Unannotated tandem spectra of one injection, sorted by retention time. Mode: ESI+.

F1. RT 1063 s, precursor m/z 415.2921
BEGIN PEAKS
• 95.086 — 2
• 107.091 — 2
• 109.098 — 2
• 147.098 — 4
• 296.065 — 2
• 302.087 — 3
• 304.109 — 2
• 328.111 — 2
• 381.233 — 2
• 415.294 — 100
END PEAKS

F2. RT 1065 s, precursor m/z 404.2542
BEGIN PEAKS
• 91.048 — 4
• 105.066 — 4
• 261.143 — 4
• 291.205 — 100
• 292.207 — 13
• 319.204 — 52
• 320.208 — 12
• 387.106 — 5
END PEAKS

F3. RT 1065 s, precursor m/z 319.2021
BEGIN PEAKS
• 102.962 — 49
• 109.067 — 68
• 145.089 — 62
• 155.067 — 63
• 273.224 — 51
• 278.082 — 56
• 297.146 — 53
• 299.165 — 69
• 303.111 — 54
• 317.186 — 100
END PEAKS

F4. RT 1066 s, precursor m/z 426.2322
BEGIN PEAKS
• 91.056 — 40
• 105.062 — 43
• 107.091 — 35
• 297.088 — 53
• 324.116 — 38
• 329.244 — 77
• 406.272 — 48
• 407.269 — 62
• 408.265 — 30
• 424.283 — 100
END PEAKS

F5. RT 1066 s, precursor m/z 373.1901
BEGIN PEAKS
• 130.060 — 100
• 270.126 — 54
• 279.090 — 57
• 293.104 — 75
• 353.099 — 73
• 355.209 — 69
• 356.195 — 55
• 370.131 — 92
• 371.133 — 85
• 371.245 — 62
END PEAKS

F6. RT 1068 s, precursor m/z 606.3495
BEGIN PEAKS
• 308.150 — 40
• 383.199 — 52
• 384.208 — 34
• 397.219 — 30
• 401.213 — 100
• 402.223 — 27
• 415.232 — 76
• 553.301 — 34
• 554.286 — 29
• 571.299 — 77
END PEAKS

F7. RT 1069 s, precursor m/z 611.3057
BEGIN PEAKS
• 295.156 — 5
• 355.065 — 8
• 374.151 — 5
• 382.220 — 5
• 401.218 — 5
• 512.341 — 5
• 596.258 — 5
• 608.363 — 6
• 609.374 — 14
• 611.303 — 100
END PEAKS

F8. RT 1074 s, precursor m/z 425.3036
BEGIN PEAKS
• 105.067 — 4
• 255.207 — 6
• 311.240 — 13
• 329.246 — 100
• 330.251 — 24
END PEAKS

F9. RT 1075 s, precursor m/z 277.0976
BEGIN PEAKS
• 95.074 — 1
• 111.049 — 1
• 124.038 — 1
• 231.101 — 2
• 257.062 — 3
• 258.078 — 1
• 259.085 — 22
• 260.105 — 3
• 275.101 — 1
• 277.098 — 100
END PEAKS

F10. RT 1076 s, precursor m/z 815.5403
BEGIN PEAKS
• 329.236 — 100
• 354.214 — 33
• 393.221 — 41
• 408.264 — 59
• 409.265 — 64
• 411.160 — 30
• 411.245 — 36
• 431.249 — 31
• 433.177 — 35
• 532.225 — 49
END PEAKS

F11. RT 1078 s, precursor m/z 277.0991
BEGIN PEAKS
• 116.045 — 2
• 121.036 — 2
• 121.079 — 2
• 129.045 — 2
• 149.017 — 2
• 258.081 — 2
• 259.089 — 26
• 260.090 — 3
• 275.173 — 1
• 277.097 — 100
END PEAKS

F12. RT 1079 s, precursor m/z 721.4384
BEGIN PEAKS
• 377.271 — 3
• 378.290 — 5
• 392.295 — 39
• 393.187 — 3
• 393.295 — 6
• 408.287 — 3
• 430.248 — 3
• 704.431 — 2
• 719.368 — 4
• 721.428 — 100
END PEAKS

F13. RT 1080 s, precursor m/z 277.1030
BEGIN PEAKS
• 107.052 — 9
• 115.053 — 9
• 119.053 — 9
• 121.022 — 15
• 130.064 — 11
• 144.044 — 15
• 257.077 — 11
• 258.077 — 15
• 259.085 — 100
• 260.084 — 38
END PEAKS

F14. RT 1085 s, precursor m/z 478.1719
BEGIN PEAKS
• 105.075 — 35
• 119.092 — 15
• 315.235 — 16
• 442.138 — 29
• 447.193 — 21
• 459.283 — 20
• 460.161 — 100
• 461.156 — 23
• 476.197 — 37
• 476.286 — 37
END PEAKS

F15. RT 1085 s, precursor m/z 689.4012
BEGIN PEAKS
• 363.161 — 26
• 385.268 — 16
• 392.291 — 100
• 393.307 — 40
• 422.166 — 16
• 434.243 — 15
• 557.377 — 15
• 584.389 — 16
• 674.381 — 33
• 686.461 — 16
END PEAKS

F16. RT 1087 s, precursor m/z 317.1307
BEGIN PEAKS
• 106.069 — 7
• 107.083 — 10
• 109.100 — 17
• 121.023 — 11
• 129.069 — 8
• 272.175 — 12
• 284.105 — 8
• 301.279 — 9
• 315.099 — 8
• 317.130 — 100
END PEAKS

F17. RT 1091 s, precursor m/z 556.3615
BEGIN PEAKS
• 317.147 — 10
• 321.256 — 10
• 339.264 — 17
• 340.267 — 8
• 474.331 — 8
• 520.342 — 100
• 521.351 — 43
• 522.333 — 10
• 553.299 — 9
• 554.253 — 9
END PEAKS

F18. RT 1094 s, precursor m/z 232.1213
BEGIN PEAKS
• 91.047 — 17
• 103.052 — 57
• 104.044 — 19
• 115.054 — 99
• 116.064 — 12
• 126.043 — 21
• 127.054 — 87
• 128.056 — 100
• 129.059 — 74
• 155.058 — 37
END PEAKS

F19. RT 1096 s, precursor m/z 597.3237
BEGIN PEAKS
• 95.078 — 17
• 105.035 — 13
• 310.143 — 15
• 317.132 — 31
• 323.246 — 23
• 374.176 — 13
• 581.369 — 13
• 594.321 — 13
• 595.300 — 20
• 597.316 — 100
END PEAKS

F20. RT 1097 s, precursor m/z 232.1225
BEGIN PEAKS
• 103.052 — 26
• 104.053 — 9
• 115.055 — 33
• 116.054 — 9
• 126.046 — 12
• 127.054 — 40
• 128.058 — 100
• 129.060 — 15
• 153.056 — 9
• 155.061 — 22
END PEAKS

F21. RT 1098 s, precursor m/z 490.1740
BEGIN PEAKS
• 105.059 — 16
• 280.160 — 13
• 307.216 — 14
• 316.128 — 14
• 362.149 — 14
• 472.146 — 17
• 472.309 — 16
• 473.321 — 13
• 488.241 — 22
• 490.173 — 100
END PEAKS

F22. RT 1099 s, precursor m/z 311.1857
BEGIN PEAKS
• 109.030 — 47
• 111.041 — 41
• 121.029 — 67
• 149.031 — 100
• 156.142 — 41
• 266.124 — 76
• 267.130 — 44
• 277.136 — 67
• 295.053 — 55
• 311.188 — 39
END PEAKS

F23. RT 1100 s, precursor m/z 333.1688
BEGIN PEAKS
• 95.081 — 16
• 107.092 — 11
• 108.046 — 8
• 268.119 — 10
• 269.178 — 8
• 285.169 — 9
• 290.133 — 14
• 301.170 — 8
• 331.212 — 26
• 333.170 — 100
END PEAKS

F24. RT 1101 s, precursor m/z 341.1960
BEGIN PEAKS
• 105.039 — 21
• 105.065 — 34
• 109.106 — 19
• 250.083 — 18
• 264.120 — 18
• 267.117 — 20
• 305.227 — 17
• 323.115 — 100
• 325.170 — 23
• 339.137 — 24
END PEAKS

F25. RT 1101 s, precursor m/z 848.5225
BEGIN PEAKS
• 299.255 — 98
• 374.257 — 30
• 440.121 — 40
• 458.247 — 53
• 459.257 — 100
• 476.227 — 30
• 487.203 — 40
• 505.230 — 39
• 511.282 — 33
• 814.167 — 33
END PEAKS

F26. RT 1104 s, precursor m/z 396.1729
BEGIN PEAKS
• 91.054 — 32
• 280.138 — 29
• 295.066 — 23
• 325.216 — 19
• 342.209 — 19
• 361.241 — 19
• 364.262 — 19
• 382.131 — 19
• 394.302 — 100
• 396.173 — 54
END PEAKS

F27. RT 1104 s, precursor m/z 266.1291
BEGIN PEAKS
• 91.046 — 52
• 103.058 — 49
• 105.067 — 48
• 107.045 — 89
• 109.098 — 100
• 110.117 — 57
• 112.114 — 45
• 115.047 — 44
• 117.063 — 40
• 125.024 — 48
END PEAKS

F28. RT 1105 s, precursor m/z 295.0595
BEGIN PEAKS
• 91.052 — 59
• 94.057 — 37
• 101.056 — 36
• 105.042 — 41
• 107.084 — 100
• 109.099 — 31
• 128.056 — 33
• 139.059 — 33
• 167.141 — 43
• 277.182 — 36
END PEAKS

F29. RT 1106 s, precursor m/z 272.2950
BEGIN PEAKS
• 97.058 — 3
• 105.066 — 3
• 107.081 — 3
• 108.070 — 2
• 115.056 — 8
• 117.065 — 3
• 120.043 — 3
• 146.056 — 2
• 255.069 — 3
• 272.292 — 100
END PEAKS

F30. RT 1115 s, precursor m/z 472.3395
BEGIN PEAKS
• 103.052 — 68
• 272.129 — 83
• 273.168 — 80
• 327.334 — 50
• 328.244 — 100
• 371.129 — 48
• 413.261 — 47
• 437.305 — 55
• 455.216 — 53
• 457.340 — 51
END PEAKS

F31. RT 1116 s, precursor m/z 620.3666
BEGIN PEAKS
• 125.097 — 14
• 397.221 — 52
• 398.209 — 9
• 415.231 — 100
• 416.247 — 20
• 523.425 — 12
• 567.306 — 33
• 568.314 — 18
• 585.320 — 47
• 586.325 — 22
END PEAKS

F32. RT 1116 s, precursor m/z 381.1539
BEGIN PEAKS
• 91.050 — 33
• 92.050 — 6
• 98.093 — 7
• 280.129 — 8
• 306.121 — 100
• 307.130 — 13
• 349.130 — 95
• 350.132 — 13
• 362.244 — 7
• 379.276 — 9
END PEAKS

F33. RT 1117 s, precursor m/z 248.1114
BEGIN PEAKS
• 93.061 — 21
• 101.053 — 23
• 103.049 — 48
• 105.069 — 22
• 115.062 — 63
• 116.057 — 26
• 117.063 — 31
• 119.077 — 33
• 130.038 — 26
• 248.112 — 100
END PEAKS

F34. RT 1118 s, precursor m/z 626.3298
BEGIN PEAKS
• 111.077 — 11
• 255.198 — 9
• 272.295 — 12
• 322.062 — 9
• 387.115 — 8
• 545.390 — 12
• 546.404 — 14
• 624.222 — 9
• 624.339 — 11
• 626.326 — 100
END PEAKS

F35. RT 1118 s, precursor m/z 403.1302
BEGIN PEAKS
• 105.054 — 28
• 288.082 — 27
• 302.139 — 39
• 331.133 — 33
• 356.132 — 24
• 372.142 — 46
• 374.161 — 63
• 375.168 — 100
• 401.205 — 24
• 403.130 — 41
END PEAKS

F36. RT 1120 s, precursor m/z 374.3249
BEGIN PEAKS
• 107.088 — 11
• 109.028 — 7
• 146.062 — 8
• 255.234 — 24
• 256.231 — 13
• 287.191 — 14
• 299.197 — 7
• 335.224 — 14
• 359.246 — 8
• 374.322 — 100
END PEAKS

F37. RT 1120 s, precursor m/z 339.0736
BEGIN PEAKS
• 266.066 — 36
• 277.070 — 34
• 294.139 — 61
• 307.134 — 38
• 321.128 — 36
• 321.224 — 53
• 323.175 — 45
• 323.271 — 30
• 337.236 — 78
• 339.076 — 100
END PEAKS

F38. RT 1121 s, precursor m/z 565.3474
BEGIN PEAKS
• 264.076 — 33
• 288.161 — 39
• 312.715 — 36
• 324.077 — 38
• 324.207 — 55
• 356.030 — 34
• 405.743 — 39
• 442.300 — 44
• 547.311 — 35
• 563.256 — 100
END PEAKS

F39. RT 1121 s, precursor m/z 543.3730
BEGIN PEAKS
• 101.998 — 89
• 107.089 — 47
• 115.047 — 51
• 281.158 — 54
• 309.174 — 54
• 328.270 — 72
• 334.173 — 53
• 525.349 — 77
• 526.365 — 95
• 541.294 — 100
END PEAKS

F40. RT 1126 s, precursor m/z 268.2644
BEGIN PEAKS
• 95.078 — 10
• 104.050 — 8
• 105.062 — 6
• 127.071 — 7
• 128.107 — 7
• 136.068 — 7
• 154.081 — 9
• 265.135 — 7
• 266.135 — 10
• 268.266 — 100
END PEAKS

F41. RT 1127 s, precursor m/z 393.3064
BEGIN PEAKS
• 290.241 — 14
• 335.302 — 23
• 339.237 — 11
• 357.241 — 63
• 358.250 — 14
• 359.235 — 6
• 375.251 — 100
• 376.256 — 34
• 377.268 — 7
• 393.306 — 68
END PEAKS

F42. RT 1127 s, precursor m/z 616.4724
BEGIN PEAKS
• 117.091 — 54
• 268.261 — 57
• 291.208 — 32
• 349.258 — 30
• 371.321 — 34
• 462.229 — 58
• 599.436 — 100
• 600.439 — 31
• 614.366 — 27
• 616.471 — 87
END PEAKS

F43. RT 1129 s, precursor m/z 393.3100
BEGIN PEAKS
• 119.084 — 6
• 267.164 — 7
• 290.244 — 36
• 291.235 — 6
• 335.302 — 45
• 357.236 — 68
• 358.262 — 8
• 375.249 — 100
• 376.256 — 46
• 377.249 — 7
END PEAKS

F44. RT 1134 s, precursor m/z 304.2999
BEGIN PEAKS
• 91.050 — 11
• 92.054 — 1
• 304.299 — 100
END PEAKS

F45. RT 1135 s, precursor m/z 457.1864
BEGIN PEAKS
• 167.058 — 4
• 314.127 — 100
• 315.133 — 17
• 342.125 — 36
• 343.127 — 11
• 455.319 — 6
END PEAKS

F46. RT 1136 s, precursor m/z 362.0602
BEGIN PEAKS
• 113.037 — 31
• 268.059 — 52
• 305.096 — 56
• 316.051 — 94
• 319.119 — 100
• 320.137 — 73
• 329.202 — 41
• 332.099 — 45
• 345.115 — 35
• 360.330 — 46
END PEAKS

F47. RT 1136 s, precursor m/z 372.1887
BEGIN PEAKS
• 130.070 — 4
• 268.263 — 100
• 269.263 — 18
• 355.188 — 5
• 372.191 — 20
END PEAKS

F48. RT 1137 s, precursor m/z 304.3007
BEGIN PEAKS
• 91.050 — 13
• 92.054 — 2
• 304.299 — 100
END PEAKS

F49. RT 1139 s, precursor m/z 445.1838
BEGIN PEAKS
• 91.054 — 40
• 302.123 — 37
• 330.121 — 67
• 348.134 — 57
• 349.126 — 34
• 384.234 — 35
• 426.270 — 29
• 427.290 — 40
• 429.121 — 79
• 443.302 — 100
END PEAKS

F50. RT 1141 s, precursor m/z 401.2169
BEGIN PEAKS
• 211.145 — 67
• 264.097 — 65
• 266.015 — 60
• 288.097 — 67
• 303.132 — 79
• 366.209 — 59
• 367.205 — 63
• 368.768 — 65
• 369.110 — 60
• 383.248 — 100
END PEAKS

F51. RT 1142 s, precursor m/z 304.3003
BEGIN PEAKS
• 91.050 — 11
• 92.052 — 2
• 304.299 — 100
END PEAKS

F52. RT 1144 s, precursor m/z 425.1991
BEGIN PEAKS
• 91.050 — 19
• 257.100 — 18
• 280.143 — 100
• 281.143 — 45
• 291.117 — 17
• 308.138 — 24
• 309.146 — 16
• 333.134 — 36
• 334.140 — 62
• 425.199 — 86
END PEAKS

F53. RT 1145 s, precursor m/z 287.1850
BEGIN PEAKS
• 92.069 — 47
• 105.076 — 46
• 107.093 — 45
• 108.088 — 100
• 111.112 — 51
• 120.090 — 51
• 255.088 — 47
• 269.180 — 66
• 285.331 — 88
• 287.187 — 100
END PEAKS

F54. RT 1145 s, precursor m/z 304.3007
BEGIN PEAKS
• 91.051 — 13
• 92.054 — 2
• 304.299 — 100
END PEAKS

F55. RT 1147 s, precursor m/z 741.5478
BEGIN PEAKS
• 125.094 — 4
• 341.237 — 5
• 352.092 — 4
• 354.163 — 5
• 378.073 — 6
• 551.492 — 5
• 723.347 — 4
• 739.316 — 4
• 739.468 — 12
• 741.544 — 100
END PEAKS

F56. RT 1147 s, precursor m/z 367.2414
BEGIN PEAKS
• 128.047 — 4
• 130.066 — 5
• 298.210 — 4
• 306.146 — 6
• 338.243 — 4
• 348.160 — 7
• 350.144 — 16
• 365.184 — 12
• 365.306 — 5
• 367.243 — 100
END PEAKS

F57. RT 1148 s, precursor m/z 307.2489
BEGIN PEAKS
• 91.052 — 13
• 92.054 — 16
• 291.217 — 4
• 304.302 — 6
• 305.303 — 100
END PEAKS

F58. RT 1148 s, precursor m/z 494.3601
BEGIN PEAKS
• 285.151 — 60
• 346.125 — 41
• 355.258 — 42
• 356.150 — 49
• 385.207 — 68
• 433.259 — 63
• 442.322 — 63
• 443.235 — 41
• 457.286 — 44
• 492.264 — 100
END PEAKS

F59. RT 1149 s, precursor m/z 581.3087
BEGIN PEAKS
• 266.130 — 63
• 267.132 — 15
• 294.123 — 100
• 295.123 — 23
• 393.190 — 38
• 394.195 — 20
• 450.205 — 6
• 451.211 — 5
• 469.328 — 8
• 548.314 — 5
END PEAKS

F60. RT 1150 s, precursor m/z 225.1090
BEGIN PEAKS
• 113.041 — 4
• 115.054 — 100
• 116.051 — 16
• 117.056 — 8
• 140.046 — 6
• 141.053 — 5
• 142.060 — 5
• 169.076 — 17
• 206.076 — 6
• 207.090 — 6
END PEAKS

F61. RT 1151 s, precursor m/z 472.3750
BEGIN PEAKS
• 110.065 — 47
• 262.166 — 35
• 309.163 — 31
• 328.279 — 98
• 345.301 — 34
• 418.285 — 35
• 454.359 — 100
• 455.351 — 94
• 457.346 — 37
• 470.391 — 29
END PEAKS

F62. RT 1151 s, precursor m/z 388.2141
BEGIN PEAKS
• 94.037 — 18
• 112.050 — 14
• 120.037 — 15
• 121.047 — 18
• 122.057 — 14
• 123.067 — 11
• 164.092 — 100
• 275.156 — 17
• 369.113 — 18
• 388.219 — 33
END PEAKS

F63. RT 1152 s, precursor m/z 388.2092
BEGIN PEAKS
• 94.035 — 15
• 105.077 — 27
• 120.047 — 27
• 121.049 — 48
• 122.048 — 19
• 164.092 — 100
• 275.155 — 24
• 351.213 — 19
• 353.230 — 19
• 388.214 — 81
END PEAKS

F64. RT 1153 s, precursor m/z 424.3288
BEGIN PEAKS
• 97.060 — 26
• 99.076 — 19
• 115.070 — 25
• 260.105 — 21
• 280.140 — 25
• 291.213 — 24
• 303.068 — 20
• 353.279 — 26
• 407.297 — 100
• 422.234 — 36
END PEAKS

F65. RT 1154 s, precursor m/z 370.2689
BEGIN PEAKS
• 156.135 — 8
• 241.226 — 5
• 268.265 — 13
• 269.222 — 100
• 270.223 — 17
• 286.141 — 5
• 307.164 — 5
• 328.190 — 7
• 333.214 — 4
END PEAKS

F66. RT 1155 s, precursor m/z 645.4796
BEGIN PEAKS
• 118.085 — 6
• 154.091 — 2
• 316.176 — 3
• 384.314 — 2
• 510.260 — 1
• 527.372 — 2
• 626.361 — 2
• 630.441 — 2
• 643.355 — 3
• 645.478 — 100
END PEAKS

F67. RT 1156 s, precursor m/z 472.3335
BEGIN PEAKS
• 272.163 — 25
• 273.144 — 31
• 327.255 — 27
• 328.246 — 100
• 329.251 — 20
• 345.269 — 20
• 444.338 — 45
• 454.329 — 44
• 455.316 — 38
• 472.339 — 39
END PEAKS

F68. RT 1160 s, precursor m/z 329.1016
BEGIN PEAKS
• 94.068 — 6
• 98.979 — 6
• 105.063 — 8
• 141.016 — 6
• 194.060 — 5
• 278.171 — 100
• 279.177 — 13
• 310.200 — 76
• 311.198 — 13
• 329.104 — 41
END PEAKS

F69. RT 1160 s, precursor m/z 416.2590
BEGIN PEAKS
• 119.085 — 6
• 287.091 — 5
• 288.102 — 30
• 289.107 — 14
• 290.117 — 3
• 302.111 — 13
• 398.232 — 2
• 399.207 — 2
• 414.227 — 18
• 416.256 — 100
END PEAKS

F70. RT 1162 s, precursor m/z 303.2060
BEGIN PEAKS
• 91.052 — 100
• 109.062 — 26
• 117.066 — 43
• 121.097 — 23
• 122.100 — 25
• 167.063 — 24
• 254.147 — 23
• 267.148 — 25
• 271.102 — 26
• 284.142 — 27
END PEAKS

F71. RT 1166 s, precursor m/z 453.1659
BEGIN PEAKS
• 95.083 — 12
• 109.109 — 7
• 133.095 — 8
• 339.156 — 9
• 355.259 — 12
• 425.340 — 11
• 437.186 — 6
• 437.338 — 11
• 451.270 — 7
• 453.169 — 100
END PEAKS

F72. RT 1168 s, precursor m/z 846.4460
BEGIN PEAKS
• 119.084 — 43
• 120.087 — 9
• 135.080 — 11
• 415.209 — 100
• 416.212 — 77
• 417.215 — 14
• 432.235 — 17
• 433.238 — 16
• 437.192 — 10
END PEAKS

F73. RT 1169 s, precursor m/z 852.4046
BEGIN PEAKS
• 415.213 — 5
• 437.192 — 91
• 438.193 — 100
• 439.200 — 65
• 440.199 — 17
END PEAKS

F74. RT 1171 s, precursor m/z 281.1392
BEGIN PEAKS
• 97.060 — 27
• 107.077 — 100
• 108.091 — 13
• 118.063 — 24
• 133.096 — 19
• 140.123 — 23
• 141.091 — 41
• 171.078 — 26
• 276.889 — 13
• 279.244 — 24
END PEAKS

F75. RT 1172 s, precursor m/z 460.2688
BEGIN PEAKS
• 91.050 — 32
• 105.065 — 17
• 107.085 — 71
• 119.082 — 100
• 135.078 — 19
• 281.140 — 44
• 306.124 — 16
• 360.134 — 21
• 415.215 — 39
• 458.284 — 24
END PEAKS

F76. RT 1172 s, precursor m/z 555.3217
BEGIN PEAKS
• 112.087 — 72
• 119.082 — 28
• 141.111 — 93
• 322.169 — 29
• 413.188 — 35
• 415.217 — 32
• 456.232 — 100
• 468.240 — 37
• 469.260 — 29
• 553.317 — 32
END PEAKS

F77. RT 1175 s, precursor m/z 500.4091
BEGIN PEAKS
• 111.044 — 5
• 154.084 — 6
• 300.158 — 3
• 356.317 — 4
• 373.336 — 4
• 482.386 — 7
• 483.370 — 10
• 484.375 — 3
• 498.277 — 4
• 500.405 — 100
END PEAKS

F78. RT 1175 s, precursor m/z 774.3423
BEGIN PEAKS
• 314.129 — 34
• 315.132 — 11
• 360.132 — 100
• 361.138 — 22
• 404.095 — 5
• 415.198 — 6
• 417.228 — 7
• 437.197 — 12
• 561.182 — 5
• 741.426 — 7
END PEAKS

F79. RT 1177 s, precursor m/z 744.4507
BEGIN PEAKS
• 105.068 — 15
• 121.061 — 14
• 301.145 — 7
• 360.130 — 11
• 437.196 — 10
• 489.271 — 9
• 727.427 — 28
• 728.425 — 16
• 742.537 — 21
• 744.452 — 100
END PEAKS

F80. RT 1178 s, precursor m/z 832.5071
BEGIN PEAKS
• 121.064 — 41
• 285.988 — 40
• 315.131 — 41
• 358.148 — 41
• 411.234 — 47
• 437.198 — 100
• 453.193 — 57
• 454.197 — 43
• 728.207 — 41
• 816.494 — 44
END PEAKS

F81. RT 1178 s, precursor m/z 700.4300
BEGIN PEAKS
• 105.070 — 29
• 106.067 — 8
• 121.056 — 11
• 313.173 — 9
• 491.281 — 8
• 579.334 — 10
• 683.403 — 62
• 684.406 — 50
• 698.506 — 15
• 700.426 — 100
END PEAKS

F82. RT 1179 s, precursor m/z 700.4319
BEGIN PEAKS
• 105.070 — 26
• 121.062 — 15
• 294.144 — 6
• 579.341 — 8
• 645.426 — 6
• 649.426 — 6
• 683.396 — 47
• 684.392 — 19
• 698.512 — 14
• 700.423 — 100
END PEAKS

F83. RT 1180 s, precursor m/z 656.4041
BEGIN PEAKS
• 105.071 — 71
• 121.063 — 31
• 269.157 — 12
• 270.147 — 11
• 310.209 — 15
• 367.245 — 12
• 535.309 — 17
• 639.368 — 100
• 640.380 — 28
• 654.320 — 13
END PEAKS

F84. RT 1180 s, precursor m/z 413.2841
BEGIN PEAKS
• 91.055 — 11
• 107.088 — 19
• 119.086 — 42
• 279.221 — 6
• 349.201 — 6
• 359.213 — 11
• 396.223 — 6
• 411.232 — 8
• 411.357 — 6
• 413.286 — 100
END PEAKS

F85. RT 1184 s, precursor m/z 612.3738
BEGIN PEAKS
• 105.068 — 76
• 121.064 — 41
• 310.237 — 73
• 323.213 — 43
• 325.233 — 62
• 326.203 — 41
• 491.289 — 56
• 595.346 — 100
• 596.350 — 50
• 610.359 — 49
END PEAKS

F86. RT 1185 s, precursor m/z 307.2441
BEGIN PEAKS
• 107.083 — 84
• 116.957 — 100
• 119.051 — 87
• 121.095 — 75
• 139.044 — 64
• 261.072 — 76
• 267.071 — 80
• 273.171 — 73
• 290.177 — 75
• 291.195 — 91
END PEAKS

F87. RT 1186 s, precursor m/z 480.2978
BEGIN PEAKS
• 105.065 — 54
• 143.083 — 32
• 273.104 — 31
• 314.071 — 42
• 315.181 — 31
• 316.086 — 37
• 359.203 — 100
• 463.274 — 30
• 478.239 — 33
• 480.305 — 58
END PEAKS

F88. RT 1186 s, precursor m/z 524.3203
BEGIN PEAKS
• 105.064 — 82
• 121.061 — 17
• 266.131 — 61
• 294.119 — 95
• 310.234 — 21
• 359.204 — 21
• 403.221 — 16
• 507.298 — 22
• 522.378 — 100
• 524.319 — 37
END PEAKS

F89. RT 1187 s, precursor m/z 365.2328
BEGIN PEAKS
• 99.050 — 10
• 124.077 — 18
• 252.072 — 9
• 257.201 — 10
• 265.122 — 9
• 289.052 — 8
• 329.259 — 20
• 337.154 — 9
• 363.235 — 13
• 365.232 — 100
END PEAKS

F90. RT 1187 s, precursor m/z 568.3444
BEGIN PEAKS
• 105.060 — 39
• 269.162 — 48
• 280.221 — 57
• 281.158 — 42
• 310.242 — 100
• 311.246 — 59
• 353.232 — 36
• 357.149 — 37
• 551.314 — 45
• 566.322 — 41
END PEAKS

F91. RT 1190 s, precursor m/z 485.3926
BEGIN PEAKS
• 98.083 — 4
• 99.085 — 4
• 109.100 — 6
• 277.109 — 6
• 320.214 — 5
• 433.258 — 5
• 441.309 — 5
• 449.301 — 4
• 483.361 — 12
• 485.388 — 100
END PEAKS

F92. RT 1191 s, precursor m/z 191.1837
BEGIN PEAKS
• 91.050 — 50
• 103.055 — 14
• 104.060 — 15
• 105.066 — 100
• 106.076 — 26
• 107.084 — 49
• 115.055 — 12
• 119.076 — 11
• 121.091 — 12
• 135.108 — 18
END PEAKS

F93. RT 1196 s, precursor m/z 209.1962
BEGIN PEAKS
• 95.079 — 55
• 98.059 — 17
• 111.078 — 12
• 114.093 — 26
• 115.049 — 100
• 116.047 — 18
• 125.113 — 21
• 126.108 — 15
• 138.124 — 26
• 140.054 — 25
END PEAKS

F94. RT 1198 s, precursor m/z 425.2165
BEGIN PEAKS
• 266.127 — 72
• 267.124 — 12
• 280.144 — 100
• 281.144 — 18
• 294.120 — 38
• 295.129 — 4
• 308.141 — 23
• 406.268 — 4
END PEAKS

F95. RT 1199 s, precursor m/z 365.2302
BEGIN PEAKS
• 91.057 — 2
• 105.066 — 6
• 108.075 — 2
• 301.211 — 2
• 328.223 — 3
• 331.189 — 3
• 346.243 — 3
• 347.202 — 3
• 363.247 — 3
• 365.230 — 100
END PEAKS

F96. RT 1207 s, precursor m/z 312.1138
BEGIN PEAKS
• 107.075 — 3
• 140.046 — 5
• 159.059 — 2
• 167.057 — 7
• 168.069 — 4
• 265.179 — 7
• 266.187 — 4
• 282.139 — 4
• 296.282 — 2
• 312.114 — 100
END PEAKS

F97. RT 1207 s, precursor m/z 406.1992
BEGIN PEAKS
• 262.083 — 22
• 263.087 — 4
• 265.100 — 3
• 276.103 — 6
• 279.233 — 5
• 346.176 — 3
• 374.167 — 7
• 388.181 — 4
• 404.337 — 6
• 406.200 — 100
END PEAKS

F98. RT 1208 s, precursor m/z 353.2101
BEGIN PEAKS
• 105.066 — 100
• 135.145 — 37
• 276.262 — 37
• 293.208 — 96
• 296.300 — 64
• 306.018 — 36
• 309.193 — 43
• 317.204 — 67
• 335.275 — 46
• 351.129 — 52
END PEAKS

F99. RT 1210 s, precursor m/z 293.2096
BEGIN PEAKS
• 115.959 — 6
• 116.059 — 8
• 120.090 — 8
• 132.082 — 7
• 143.067 — 8
• 150.981 — 8
• 151.134 — 9
• 274.252 — 7
• 291.229 — 8
• 293.210 — 100
END PEAKS

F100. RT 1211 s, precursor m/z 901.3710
BEGIN PEAKS
• 281.092 — 75
• 305.124 — 43
• 313.115 — 51
• 327.316 — 47
• 453.172 — 100
• 469.231 — 47
• 575.748 — 47
• 633.338 — 44
• 636.263 — 45
• 815.384 — 45
END PEAKS

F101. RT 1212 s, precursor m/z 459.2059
BEGIN PEAKS
• 185.070 — 5
• 266.125 — 100
• 267.132 — 17
• 294.124 — 29
• 295.120 — 5
• 457.346 — 14
END PEAKS

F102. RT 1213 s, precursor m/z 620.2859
BEGIN PEAKS
• 312.107 — 35
• 328.123 — 29
• 331.147 — 35
• 390.279 — 31
• 395.128 — 31
• 431.191 — 45
• 432.187 — 37
• 523.433 — 35
• 540.439 — 100
• 585.359 — 35
END PEAKS

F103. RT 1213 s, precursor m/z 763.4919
BEGIN PEAKS
• 332.180 — 5
• 337.232 — 3
• 477.238 — 13
• 478.235 — 4
• 535.281 — 5
• 537.259 — 4
• 618.420 — 4
• 619.435 — 3
• 745.514 — 4
• 763.491 — 100
END PEAKS

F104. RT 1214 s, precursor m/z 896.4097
BEGIN PEAKS
• 133.061 — 49
• 155.078 — 49
• 254.111 — 63
• 259.117 — 54
• 312.114 — 100
• 314.767 — 76
• 382.268 — 58
• 473.363 — 68
• 493.210 — 52
• 524.215 — 51
END PEAKS

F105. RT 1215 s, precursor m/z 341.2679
BEGIN PEAKS
• 103.051 — 10
• 109.096 — 9
• 113.074 — 6
• 120.033 — 6
• 127.066 — 6
• 266.099 — 6
• 278.202 — 6
• 285.212 — 8
• 296.290 — 100
• 297.297 — 19
END PEAKS

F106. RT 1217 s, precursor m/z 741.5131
BEGIN PEAKS
• 356.292 — 56
• 381.237 — 64
• 399.172 — 50
• 415.314 — 49
• 551.517 — 91
• 553.496 — 73
• 723.503 — 100
• 724.500 — 63
• 738.466 — 79
• 739.514 — 60
END PEAKS

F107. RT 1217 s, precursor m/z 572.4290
BEGIN PEAKS
• 266.190 — 59
• 272.157 — 46
• 280.079 — 53
• 440.260 — 49
• 536.398 — 52
• 537.397 — 74
• 538.380 — 73
• 554.424 — 100
• 555.383 — 96
• 570.342 — 62
END PEAKS

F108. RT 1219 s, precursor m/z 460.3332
BEGIN PEAKS
• 91.049 — 4
• 105.031 — 2
• 164.094 — 4
• 266.122 — 6
• 357.186 — 2
• 397.223 — 2
• 423.269 — 2
• 454.977 — 2
• 458.346 — 19
• 460.327 — 100
END PEAKS

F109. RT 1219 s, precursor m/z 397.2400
BEGIN PEAKS
• 105.069 — 100
• 119.096 — 50
• 272.043 — 56
• 286.113 — 66
• 296.288 — 76
• 306.101 — 51
• 307.115 — 55
• 311.222 — 55
• 377.312 — 53
• 395.250 — 88
END PEAKS

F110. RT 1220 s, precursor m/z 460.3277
BEGIN PEAKS
• 120.042 — 3
• 164.092 — 3
• 294.119 — 3
• 419.214 — 3
• 440.186 — 2
• 441.291 — 3
• 442.312 — 3
• 457.355 — 6
• 458.347 — 13
• 460.326 — 100
END PEAKS

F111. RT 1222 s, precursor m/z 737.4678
BEGIN PEAKS
• 334.137 — 12
• 337.237 — 9
• 357.274 — 9
• 371.175 — 16
• 381.189 — 9
• 399.248 — 8
• 415.284 — 14
• 719.422 — 10
• 735.396 — 31
• 737.462 — 100
END PEAKS

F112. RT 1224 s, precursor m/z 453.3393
BEGIN PEAKS
• 105.074 — 17
• 109.099 — 17
• 275.188 — 22
• 291.218 — 27
• 353.274 — 19
• 357.280 — 24
• 415.289 — 26
• 435.322 — 100
• 436.341 — 25
• 451.240 — 31
END PEAKS

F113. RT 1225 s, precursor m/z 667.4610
BEGIN PEAKS
• 399.259 — 5
• 495.445 — 3
• 568.430 — 3
• 584.481 — 3
• 589.430 — 6
• 591.413 — 10
• 593.429 — 3
• 647.419 — 3
• 649.444 — 5
• 667.458 — 100
END PEAKS

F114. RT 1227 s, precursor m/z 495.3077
BEGIN PEAKS
• 91.050 — 5
• 118.041 — 4
• 284.123 — 5
• 361.036 — 5
• 409.185 — 7
• 415.302 — 4
• 418.250 — 3
• 477.288 — 4
• 493.300 — 8
• 495.301 — 100
END PEAKS

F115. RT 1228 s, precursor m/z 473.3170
BEGIN PEAKS
• 337.237 — 40
• 435.343 — 53
• 436.302 — 39
• 445.312 — 39
• 453.334 — 92
• 454.324 — 71
• 455.310 — 100
• 456.310 — 45
• 471.328 — 71
• 473.314 — 48
END PEAKS

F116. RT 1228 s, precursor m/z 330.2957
BEGIN PEAKS
• 91.049 — 17
• 95.081 — 27
• 97.058 — 12
• 105.070 — 14
• 107.085 — 30
• 109.099 — 15
• 135.114 — 16
• 277.214 — 16
• 328.202 — 11
• 330.299 — 100
END PEAKS

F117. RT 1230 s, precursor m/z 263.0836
BEGIN PEAKS
• 105.064 — 6
• 113.043 — 14
• 116.045 — 6
• 120.083 — 6
• 140.051 — 100
• 141.051 — 9
• 142.065 — 5
• 167.059 — 11
• 185.069 — 25
• 263.081 — 58
END PEAKS

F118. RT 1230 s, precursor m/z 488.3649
BEGIN PEAKS
• 110.064 — 60
• 287.176 — 80
• 329.152 — 70
• 396.259 — 62
• 408.282 — 70
• 454.273 — 77
• 455.322 — 90
• 470.352 — 100
• 486.309 — 94
• 486.720 — 56
END PEAKS

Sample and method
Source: Bacteria (unidentified marine isolate)
Instrument: micrOTOF-Q II
Method: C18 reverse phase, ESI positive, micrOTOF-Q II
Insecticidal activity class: C
Medium: A1 liquid medium
Extract: ethyl acetate
Material: bacterial culture extract
Title: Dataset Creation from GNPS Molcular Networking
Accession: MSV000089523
